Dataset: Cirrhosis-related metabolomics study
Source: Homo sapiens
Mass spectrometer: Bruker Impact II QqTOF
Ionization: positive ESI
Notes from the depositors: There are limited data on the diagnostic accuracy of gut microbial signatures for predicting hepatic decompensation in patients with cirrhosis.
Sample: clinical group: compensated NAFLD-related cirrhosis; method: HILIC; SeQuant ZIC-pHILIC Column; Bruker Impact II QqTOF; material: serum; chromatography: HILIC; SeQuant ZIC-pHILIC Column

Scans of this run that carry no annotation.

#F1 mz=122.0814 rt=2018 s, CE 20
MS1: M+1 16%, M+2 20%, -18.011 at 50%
```text
mz:122.098, ab:100
```

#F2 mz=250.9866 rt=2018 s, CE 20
```text
mz:196.966, ab:69
mz:223.976, ab:78
mz:241.988, ab:100
mz:250.987, ab:33
```

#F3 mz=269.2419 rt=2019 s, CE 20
```text
mz:223.976, ab:60
mz:241.986, ab:60
mz:250.988, ab:100
mz:251.983, ab:29
```

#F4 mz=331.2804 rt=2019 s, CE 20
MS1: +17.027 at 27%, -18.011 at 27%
```text
mz:91.054, ab:100
```

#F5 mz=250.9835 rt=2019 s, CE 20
```text
mz:196.967, ab:84
mz:223.977, ab:100
mz:241.988, ab:79
mz:250.986, ab:49
```

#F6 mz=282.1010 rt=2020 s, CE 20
```text
mz:73.029, ab:100
mz:282.100, ab:89
```

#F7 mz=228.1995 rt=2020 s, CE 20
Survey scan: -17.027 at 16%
```text
mz:81.070, ab:75
mz:95.085, ab:100
```

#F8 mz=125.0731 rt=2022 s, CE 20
```text
mz:80.049, ab:90
mz:125.073, ab:100
```

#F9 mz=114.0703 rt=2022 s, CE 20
```text
mz:70.065, ab:100
mz:114.067, ab:65
```

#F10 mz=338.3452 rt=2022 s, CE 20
```text
mz:90.054, ab:100
```

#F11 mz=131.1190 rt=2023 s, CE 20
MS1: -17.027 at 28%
```text
mz:86.097, ab:100
```

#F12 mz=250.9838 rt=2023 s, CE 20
```text
mz:196.966, ab:66
mz:223.976, ab:84
mz:241.987, ab:100
```

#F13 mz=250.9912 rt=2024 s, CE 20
```text
mz:196.965, ab:77
mz:223.976, ab:87
mz:241.988, ab:100
mz:250.988, ab:57
```

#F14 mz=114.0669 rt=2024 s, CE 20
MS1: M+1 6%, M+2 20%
```text
mz:70.065, ab:100
mz:114.067, ab:73
```

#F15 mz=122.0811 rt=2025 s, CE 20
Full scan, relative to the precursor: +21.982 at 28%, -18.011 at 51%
```text
mz:122.098, ab:100
```

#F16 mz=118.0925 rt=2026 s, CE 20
```text
mz:72.081, ab:100
```

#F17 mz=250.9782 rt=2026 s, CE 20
```text
mz:196.967, ab:73
mz:223.977, ab:93
mz:241.987, ab:100
```

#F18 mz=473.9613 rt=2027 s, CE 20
```text
mz:473.957, ab:100
```

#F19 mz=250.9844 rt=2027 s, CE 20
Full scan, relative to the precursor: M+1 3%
```text
mz:196.967, ab:69
mz:223.976, ab:100
mz:241.986, ab:89
mz:250.987, ab:50
```

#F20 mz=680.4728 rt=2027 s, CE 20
```text
mz:607.390, ab:14
mz:663.455, ab:100
mz:664.456, ab:47
mz:665.457, ab:16
```

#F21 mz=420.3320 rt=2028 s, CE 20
```text
mz:171.138, ab:100
```

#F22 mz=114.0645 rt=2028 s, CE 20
```text
mz:70.065, ab:100
mz:114.067, ab:65
```

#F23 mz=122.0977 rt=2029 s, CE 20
```text
mz:122.097, ab:100
```

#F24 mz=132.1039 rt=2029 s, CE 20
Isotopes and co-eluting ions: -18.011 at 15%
```text
mz:86.097, ab:100
```

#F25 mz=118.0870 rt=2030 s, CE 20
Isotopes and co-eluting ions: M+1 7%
```text
mz:72.081, ab:100
```

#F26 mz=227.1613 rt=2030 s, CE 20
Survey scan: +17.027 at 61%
```text
mz:81.070, ab:82
mz:95.086, ab:100
mz:97.101, ab:59
mz:109.102, ab:64
```

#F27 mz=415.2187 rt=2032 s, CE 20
```text
mz:119.086, ab:100
```

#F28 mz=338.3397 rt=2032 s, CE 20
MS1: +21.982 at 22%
```text
mz:90.055, ab:100
mz:338.340, ab:92
```

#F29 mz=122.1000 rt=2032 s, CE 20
```text
mz:122.096, ab:100
```

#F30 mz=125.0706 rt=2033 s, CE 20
```text
mz:84.044, ab:82
mz:125.071, ab:100
```

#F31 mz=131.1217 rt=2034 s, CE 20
```text
mz:86.096, ab:100
mz:89.071, ab:17
mz:131.118, ab:19
```

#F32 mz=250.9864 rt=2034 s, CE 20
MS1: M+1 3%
```text
mz:196.966, ab:53
mz:223.977, ab:98
mz:241.987, ab:100
mz:250.987, ab:53
```

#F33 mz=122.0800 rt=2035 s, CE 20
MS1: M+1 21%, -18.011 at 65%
```text
mz:122.097, ab:100
```

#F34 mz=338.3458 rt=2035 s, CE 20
```text
mz:90.055, ab:100
```

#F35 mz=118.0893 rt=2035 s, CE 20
```text
mz:70.065, ab:10
mz:72.081, ab:100
```

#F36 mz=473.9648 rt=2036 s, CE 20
```text
mz:464.960, ab:100
mz:473.959, ab:89
```

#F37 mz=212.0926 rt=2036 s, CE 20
```text
mz:212.095, ab:100
```

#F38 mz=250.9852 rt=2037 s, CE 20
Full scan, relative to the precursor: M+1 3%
```text
mz:196.965, ab:77
mz:223.977, ab:91
mz:241.987, ab:100
mz:250.986, ab:72
```

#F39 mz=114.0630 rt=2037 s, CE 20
```text
mz:70.065, ab:100
mz:114.067, ab:100
```

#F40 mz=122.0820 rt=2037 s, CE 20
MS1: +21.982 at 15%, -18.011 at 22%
```text
mz:122.096, ab:100
```

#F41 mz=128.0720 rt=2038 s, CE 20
```text
mz:93.058, ab:100
```

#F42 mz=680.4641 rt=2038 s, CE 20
```text
mz:607.395, ab:20
mz:663.454, ab:100
mz:664.454, ab:47
mz:665.459, ab:14
```

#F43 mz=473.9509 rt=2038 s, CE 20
```text
mz:473.957, ab:100
```

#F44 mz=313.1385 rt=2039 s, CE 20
```text
mz:91.054, ab:100
mz:149.023, ab:32
mz:297.280, ab:17
mz:311.199, ab:17
```

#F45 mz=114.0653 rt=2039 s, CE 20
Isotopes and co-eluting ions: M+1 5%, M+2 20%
```text
mz:70.065, ab:100
mz:114.067, ab:65
```

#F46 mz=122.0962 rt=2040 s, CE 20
```text
mz:122.097, ab:100
```

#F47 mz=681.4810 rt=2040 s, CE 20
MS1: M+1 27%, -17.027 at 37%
```text
mz:607.393, ab:23
mz:608.392, ab:11
mz:663.456, ab:100
mz:664.460, ab:51
mz:665.464, ab:17
```

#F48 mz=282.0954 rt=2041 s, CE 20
```text
mz:73.028, ab:100
```

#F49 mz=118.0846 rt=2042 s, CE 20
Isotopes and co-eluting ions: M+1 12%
```text
mz:72.081, ab:100
```

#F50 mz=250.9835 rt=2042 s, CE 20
```text
mz:196.966, ab:77
mz:223.976, ab:100
mz:241.988, ab:85
mz:250.987, ab:65
```

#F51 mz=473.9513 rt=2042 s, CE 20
```text
mz:464.957, ab:65
mz:473.958, ab:100
```

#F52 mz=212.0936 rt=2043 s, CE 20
```text
mz:212.095, ab:100
```

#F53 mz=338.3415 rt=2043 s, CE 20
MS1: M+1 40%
```text
mz:90.055, ab:66
mz:338.341, ab:100
```

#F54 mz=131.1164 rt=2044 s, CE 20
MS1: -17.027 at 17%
```text
mz:86.097, ab:100
mz:131.119, ab:19
```

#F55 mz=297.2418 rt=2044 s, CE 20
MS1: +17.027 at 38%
```text
mz:87.044, ab:100
```

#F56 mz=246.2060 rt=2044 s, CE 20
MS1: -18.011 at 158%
```text
mz:246.205, ab:100
```

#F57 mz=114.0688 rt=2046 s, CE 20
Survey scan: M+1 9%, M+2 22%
```text
mz:70.066, ab:100
mz:114.067, ab:83
```

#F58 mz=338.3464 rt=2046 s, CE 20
```text
mz:69.070, ab:55
mz:90.055, ab:100
```

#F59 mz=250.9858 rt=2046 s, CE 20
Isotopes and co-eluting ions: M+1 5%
```text
mz:196.965, ab:59
mz:223.976, ab:75
mz:241.988, ab:100
mz:250.986, ab:41
```

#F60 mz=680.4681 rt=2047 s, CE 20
```text
mz:607.391, ab:21
mz:608.396, ab:10
mz:663.458, ab:100
mz:664.457, ab:55
mz:665.459, ab:10
```

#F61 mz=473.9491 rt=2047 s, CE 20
```text
mz:464.952, ab:100
```

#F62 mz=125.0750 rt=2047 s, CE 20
```text
mz:125.072, ab:100
```

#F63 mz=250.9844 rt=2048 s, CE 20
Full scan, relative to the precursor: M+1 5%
```text
mz:196.966, ab:49
mz:223.977, ab:100
mz:241.988, ab:83
mz:250.986, ab:42
```

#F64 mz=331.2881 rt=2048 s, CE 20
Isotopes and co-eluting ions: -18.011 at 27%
```text
mz:91.054, ab:100
mz:149.025, ab:53
```

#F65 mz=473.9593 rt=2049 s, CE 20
```text
mz:464.954, ab:86
mz:473.958, ab:100
```

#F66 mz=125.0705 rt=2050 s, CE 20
```text
mz:125.072, ab:100
```

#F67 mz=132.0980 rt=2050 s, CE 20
```text
mz:86.097, ab:100
```

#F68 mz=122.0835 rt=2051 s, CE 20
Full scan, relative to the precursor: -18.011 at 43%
```text
mz:122.097, ab:100
```

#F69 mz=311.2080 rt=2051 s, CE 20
```text
mz:91.054, ab:100
mz:279.232, ab:26
```

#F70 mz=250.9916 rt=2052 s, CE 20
```text
mz:196.966, ab:79
mz:223.977, ab:100
mz:241.989, ab:89
```

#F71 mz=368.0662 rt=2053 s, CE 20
```text
mz:72.081, ab:64
mz:118.088, ab:100
```

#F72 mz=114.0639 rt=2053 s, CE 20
```text
mz:70.066, ab:95
mz:114.067, ab:100
```

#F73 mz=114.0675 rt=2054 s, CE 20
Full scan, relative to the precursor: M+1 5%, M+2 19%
```text
mz:70.066, ab:100
mz:114.067, ab:98
```

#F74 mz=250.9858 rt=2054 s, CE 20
```text
mz:196.965, ab:56
mz:223.977, ab:100
mz:241.987, ab:85
mz:250.988, ab:53
```
